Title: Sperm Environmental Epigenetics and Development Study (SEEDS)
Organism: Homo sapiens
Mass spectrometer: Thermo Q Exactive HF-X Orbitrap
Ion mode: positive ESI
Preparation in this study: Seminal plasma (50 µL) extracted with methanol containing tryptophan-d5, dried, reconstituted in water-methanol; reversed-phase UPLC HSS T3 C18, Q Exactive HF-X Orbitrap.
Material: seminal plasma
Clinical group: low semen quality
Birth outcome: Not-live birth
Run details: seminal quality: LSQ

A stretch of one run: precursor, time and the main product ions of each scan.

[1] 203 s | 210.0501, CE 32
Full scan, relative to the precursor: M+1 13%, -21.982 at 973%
210.0502 100

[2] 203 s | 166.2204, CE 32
103.0543 3
120.0809 100
131.0491 3

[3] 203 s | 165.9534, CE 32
103.0544 3
120.0809 100
131.0494 4

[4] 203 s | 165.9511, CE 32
103.0543 3
120.0810 100
131.0493 3

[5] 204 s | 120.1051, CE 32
91.0542 6
93.0701 27
103.0544 100

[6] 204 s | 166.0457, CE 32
103.0544 3
120.0810 100
131.0495 3

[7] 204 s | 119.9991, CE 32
91.0544 8
93.0701 29
103.0544 100
118.0647 3

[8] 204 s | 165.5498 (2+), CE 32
103.0543 3
120.0809 100
131.0495 4

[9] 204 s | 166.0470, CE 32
103.0545 3
120.0809 100
131.0494 4

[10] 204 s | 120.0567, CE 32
91.0543 8
93.0700 28
103.0543 100
118.0651 3

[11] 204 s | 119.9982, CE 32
91.0542 7
93.0701 30
103.0543 100
118.0659 2

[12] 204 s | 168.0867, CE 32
103.0542 2
105.0612 2
105.9348 2
120.0809 100
121.0843 24
122.0877 76
133.0554 5
151.0652 3

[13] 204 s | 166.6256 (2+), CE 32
103.0541 3
120.0810 100
121.0844 8
131.0495 3

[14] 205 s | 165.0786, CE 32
88.9685 3
103.0544 3
104.9634 4
120.0809 100
131.0493 3
132.9584 2

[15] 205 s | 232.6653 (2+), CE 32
72.0808 9
73.4395 4
84.0814 5
84.9596 8
100.1119 14
103.0542 7
112.1123 41
115.0388 8
118.0859 5
118.1226 5
120.0810 100
129.1388 57
174.1298 6
183.9129 50
184.9125 8
185.9290 7
199.5378 5
199.9443 14
200.9458 5
201.0071 6
201.9235 15
203.2229 27
203.9384 8
204.2267 6
213.9599 9
215.1454 8
216.1031 16
217.9543 22
218.9447 17
219.0195 5
223.6627 6

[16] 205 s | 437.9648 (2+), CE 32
70.0652 79
84.0451 13
84.0810 29
86.0969 19
105.7904 15
110.0716 39
129.1034 31
187.1434 100
369.0617 16
512.2346 28
699.1447 15
807.9251 16

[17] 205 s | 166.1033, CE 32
103.0544 3
120.0809 100
131.0493 3

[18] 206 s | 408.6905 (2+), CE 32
72.0812 21
82.0651 11
84.0447 29
84.0810 43
101.0708 13
102.0545 9
110.0598 14
114.0545 7
128.0697 14
129.1024 100
130.1046 5
134.0444 8
142.0506 5
157.0961 6
171.0769 5
199.0716 11
225.0878 6
239.1490 12
240.1338 28
253.0829 13
262.1393 25
271.0912 9
310.1013 6
328.1148 27
344.1671 5
355.1617 6
363.1653 10
372.1958 5
373.1728 16
381.1750 8
390.1960 7
399.1868 13
400.1777 10
408.6908 63
427.1790 11
546.2776 7

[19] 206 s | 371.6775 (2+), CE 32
60.0448 4
70.0293 3
70.0651 6
86.0963 35
88.0392 26
110.0713 33
112.0867 6
115.0493 4
115.0865 3
130.0502 6
132.1019 12
175.0707 14
203.0667 4
225.6243 3
234.6192 6
255.1075 4
261.4347 3
269.1634 5
270.6462 4
292.1329 20
292.6405 4
305.1581 3
306.1306 8
306.6306 4
314.1662 23
314.6662 4
315.1370 5
359.1646 3
362.6712 9
363.1718 4
371.6773 100
425.2661 3
474.1955 7
496.2354 3
540.2847 6
611.2493 6

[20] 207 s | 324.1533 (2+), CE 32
70.0651 15
72.0810 26
84.0446 20
88.0396 14
99.0911 7
112.0873 14
112.1120 12
127.0882 11
148.0623 10
152.0567 11
157.1089 13
185.2297 7
187.1081 100
309.8961 13
415.1888 11
416.1816 10
433.2041 70

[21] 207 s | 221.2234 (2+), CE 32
58.0656 15
61.7797 6
63.4587 6
72.0809 7
84.0809 42
84.9602 17
85.0758 28
90.9769 16
98.0963 7
104.1077 11
107.0494 13
112.1122 100
113.1144 7
129.1389 58
131.4641 5
148.9891 8
155.1571 6
161.0129 16
161.9622 8
163.0021 5
190.9674 11
202.9674 8
206.9780 10
207.9677 8
212.7109 10
213.2097 10
221.2250 15
229.2391 7
239.0939 6
246.6645 6
296.2797 8
302.7632 6
313.3078 29
336.4466 6

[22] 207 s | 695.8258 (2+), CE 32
96.3896 13
129.1025 38
131.0819 23
206.3294 14
242.1149 25
253.1998 15
673.8209 100
674.3246 48
1033.9165 19

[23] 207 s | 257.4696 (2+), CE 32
56.9637 10
61.0968 8
62.1519 10
68.8347 10
84.0809 23
84.9600 24
106.7864 11
110.0709 11
112.1126 11
120.0805 23
125.0707 19
129.1018 12
134.9038 11
140.0692 42
162.8993 30
163.9000 11
180.8941 13
182.9122 13
198.0222 30
200.9173 19
201.9208 12
216.9177 16
224.9201 17
242.9282 100
260.9437 12

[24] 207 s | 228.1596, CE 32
55.9348 11
70.0660 2
84.0810 2
134.9045 3
156.0776 3
165.9030 4
167.9171 3
168.9256 11
183.9123 100
184.9165 3
185.9281 11
186.9368 5
196.9206 8
201.9227 34
201.9626 3
203.9383 14
210.1499 5
211.9073 4
213.9217 17
214.9301 3
219.9339 5
228.1600 38

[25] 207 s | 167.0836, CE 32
84.9602 5
88.9533 2
104.0575 2
104.9482 3
106.9634 4
120.0812 14
121.0844 100
132.0531 4
150.0633 2

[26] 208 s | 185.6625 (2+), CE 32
51.4405 6
60.1048 6
78.9500 7
84.0443 35
84.0808 17
84.9600 14
85.0764 20
86.0959 23
104.9490 10
106.9633 19
112.1121 100
114.9715 8
115.9705 11
126.0551 88
129.1023 17
129.1392 25
130.9819 17
134.9582 7
138.0555 9
143.0025 6
144.0024 7
144.0654 22
144.9982 63
149.0457 7
152.9692 24
153.9856 8
158.0146 8
158.1176 68
167.0533 13
168.0646 9
170.9976 33
171.9947 38
173.0056 8
189.0004 12
203.0179 10
203.9386 24

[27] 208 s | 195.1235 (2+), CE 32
55.9351 4
67.8173 4
71.9293 9
72.9374 8
84.0448 9
84.0810 10
84.9599 28
86.0967 19
89.0598 4
89.9395 15
90.9478 11
102.9709 4
104.9637 6
105.9348 58
107.9509 12
117.9351 10
118.9435 9
123.9458 15
125.0718 13
125.9619 6
129.1017 26
130.9821 5
131.9508 4
132.9953 3
134.9580 6
135.9452 6
148.9736 4
149.9612 100
153.0656 4
158.9745 5
163.1163 5
163.9774 13
167.9727 22
176.9853 15
181.0116 4
240.1329 6

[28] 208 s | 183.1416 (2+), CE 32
58.0654 10
69.0336 32
72.9374 18
83.0492 14
84.0806 23
88.9684 10
89.9402 10
90.9490 15
98.0973 17
104.9641 39
105.0337 16
105.9351 30
106.9351 20
112.1119 35
118.9420 14
119.9447 8
123.9461 9
129.0547 14
129.1391 18
132.9580 42
137.0788 24
138.0918 15
143.0022 15
147.6140 8
148.0406 19
149.9617 14
150.9647 70
166.0506 100
168.9252 12
169.8961 12
174.3052 8
241.6762 8

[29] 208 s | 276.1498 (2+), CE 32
51.8978 12
70.0643 11
81.0701 24
84.0445 34
84.0808 30
84.9599 15
85.0761 50
86.0964 100
99.0810 18
112.1124 28
124.9919 18
132.1024 44
143.0011 17
161.0124 17
166.5118 11
192.1014 40
205.0010 18
212.1290 17
230.1379 75
248.9944 15
258.1401 67

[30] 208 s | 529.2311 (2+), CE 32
84.0444 39
84.0807 23
101.0712 44
129.0675 8
129.1023 100
157.0975 10
169.0618 11
181.0610 24
185.0938 14
186.1238 33
199.0726 13
202.0836 8
204.1337 22
209.0557 13
227.0666 41
238.0833 11
244.0949 19
261.1540 34
283.1053 13
327.1320 9
348.1896 22
355.1223 38
370.2084 16
407.6852 8
412.1441 12
445.2404 64
446.2475 9
511.7155 9
512.2114 10
520.2254 14
520.7189 14
532.2728 39
613.2188 25
646.3057 8
686.3106 9
703.3409 28

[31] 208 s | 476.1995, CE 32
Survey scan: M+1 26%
72.0821 55
86.0966 63
96.0055 58
110.0714 83
112.1121 80
129.1022 69
129.1390 100
201.1249 84
302.8027 83

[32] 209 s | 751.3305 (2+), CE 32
129.1035 87
141.9984 56
182.8412 64
445.2430 100
461.6815 54
742.8244 89

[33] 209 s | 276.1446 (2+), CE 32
71.3941 10
81.0702 23
84.0445 23
84.0809 27
85.0762 100
86.0963 62
99.0803 21
112.1119 20
124.9918 20
132.1024 30
143.0029 19
146.0954 15
186.1160 13
192.1024 54
203.9737 12
212.1281 18
218.8700 14
230.1385 59
235.1368 15
248.9937 20
258.1361 61

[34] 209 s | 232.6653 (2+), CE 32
71.5830 6
84.9599 9
100.1128 20
104.0261 10
112.1130 7
118.1228 7
134.0371 17
158.9286 7
159.0643 10
183.9127 100
185.9265 12
199.9439 23
201.9226 26
204.9349 8
213.9609 16
217.9532 39
218.9456 25
219.0247 11
220.9963 11

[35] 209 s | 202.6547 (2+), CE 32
58.0655 8
72.0811 2
84.0810 9
85.0761 19
98.5940 4
112.1122 100
113.1161 3
120.0812 9
129.1388 81
146.0967 52
147.1008 4
156.1498 3
164.1089 2
192.1020 79
193.1057 9
194.1423 7
213.2088 5
347.2443 6

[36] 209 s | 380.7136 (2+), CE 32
55.0545 3
72.0810 39
84.0441 4
84.0809 16
86.0965 100
87.1001 4
87.4799 2
129.1024 80
130.0505 4
130.1073 3
147.0767 5
171.1145 2
180.1092 3
185.1650 97
186.1241 19
186.1669 6
199.0694 2
201.1221 3
204.0875 2
213.1597 27
217.0819 3
229.1195 2
234.1086 8
297.1548 7
302.7869 3
315.1689 6
324.1690 3
362.2038 5
384.1878 9
402.1996 9
419.2234 11
530.2581 13
548.2686 32
549.2677 6
600.0551 2
647.3436 5

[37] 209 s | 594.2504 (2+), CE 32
87.0558 6
101.0705 5
157.0972 26
163.0724 7
167.0817 8
184.1075 6
185.0923 34
195.0771 13
212.1034 14
216.0991 5
240.0977 6
242.1150 11
254.1164 6
260.1248 100
261.1264 7
264.0989 5
265.0812 12
281.1206 5
282.1118 5
329.1471 5
347.1540 12
391.1732 5
428.1750 6
455.6933 11
490.6993 6
576.7335 10
585.2402 13
585.7443 10
594.2527 7
670.2798 7
841.3192 7
893.3361 7
910.3458 9
911.3482 9
928.3610 17
929.3868 5

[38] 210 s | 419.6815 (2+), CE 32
84.0443 8
84.0808 12
101.0709 3
102.0550 12
129.1023 39
130.0494 6
130.1053 2
140.0707 3
147.0764 6
167.0815 1
169.0582 2
185.0932 2
195.0766 2
213.0887 2
218.1122 1
222.1228 2
240.1373 9
241.0818 4
259.0934 2
296.1241 1
324.1187 2
329.1802 2
342.1290 3
346.2085 4
351.1595 1
364.1100 3
368.1920 2
410.6726 1
411.1701 3
419.6810 100
475.2461 3
493.1475 1
652.2949 2
670.3058 3
816.3720 5
817.3718 2

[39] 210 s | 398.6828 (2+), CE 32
84.0446 56
84.0807 40
110.0715 100
112.1134 27
129.1030 65
136.0764 83
356.5700 26

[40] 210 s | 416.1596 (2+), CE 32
60.0450 15
70.0653 100
76.0392 8
100.9439 9
102.2961 8
132.1064 8
159.0769 14
163.0710 14
185.0924 10
203.0667 13
242.1134 9
260.1263 21
270.1073 14
302.8066 15
312.3562 8
338.2457 8
548.0610 8
684.9222 9
